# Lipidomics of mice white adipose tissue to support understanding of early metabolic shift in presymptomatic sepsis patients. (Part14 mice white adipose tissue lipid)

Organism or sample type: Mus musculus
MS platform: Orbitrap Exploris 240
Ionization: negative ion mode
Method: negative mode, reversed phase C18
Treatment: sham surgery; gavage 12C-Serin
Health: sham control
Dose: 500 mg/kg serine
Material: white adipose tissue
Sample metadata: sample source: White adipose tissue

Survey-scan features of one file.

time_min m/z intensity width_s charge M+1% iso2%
2.98 757.025 5.6e5 7 1 67 -
2.98 225.025 2.0e5 4 - - -
2.98 768.000 8.7e4 6 - - -
2.99 793.109 3.5e5 7 1 69 -
2.99 814.033 2.2e5 7 1 70 -
2.99 255.770 1.3e5 18 - - -
2.99 321.904 1.2e5 43 - - -
2.99 778.026 1.2e5 7 - - -
2.99 789.056 1.0e5 4 - - -
3.00 780.026 1.4e5 7 - - -
3.00 763.033 1.2e5 3 - - -
3.02 229.874 1.4e5 10 - - -
3.02 729.996 1.3e5 3 - - -
3.02 207.976 1.1e5 11 - - -
3.02 638.833 8.5e4 3 - - -
3.02 261.893 7.6e4 3 - - -
3.03 954.282 2.3e5 3 1 77 99
3.03 964.311 1.7e5 3 1 79 50
3.03 494.104 1.1e5 3 - - -
3.03 935.356 1.1e5 3 1 85 -
3.04 480.170 2.6e5 4 1 21 -
3.04 522.136 2.4e5 4 1 25 -
3.04 505.172 2.3e5 4 1 34 36
3.04 745.116 2.1e5 6 1 72 54
3.04 560.182 1.0e5 4 - - -
3.04 308.908 1.0e5 44 - - -
3.04 700.167 7.9e4 3 - - -
3.05 486.159 4.3e5 5 1 26 -
3.05 445.275 3.4e5 4 1 21 -
3.05 570.210 2.8e5 4 1 29 -
3.05 393.277 2.0e5 3 - - -
3.05 723.595 1.5e5 3 - - -
3.05 457.298 1.4e5 5 - - -
3.05 515.201 1.1e5 3 - - -
3.05 632.181 9.0e4 3 - - -
3.05 500.228 8.6e4 4 - - -
3.05 791.124 8.1e4 3 1 62 -
3.05 577.172 7.7e4 5 - - -
3.06 235.926 6.7e5 14 - - -
3.06 355.158 6.6e5 5 1 28 9
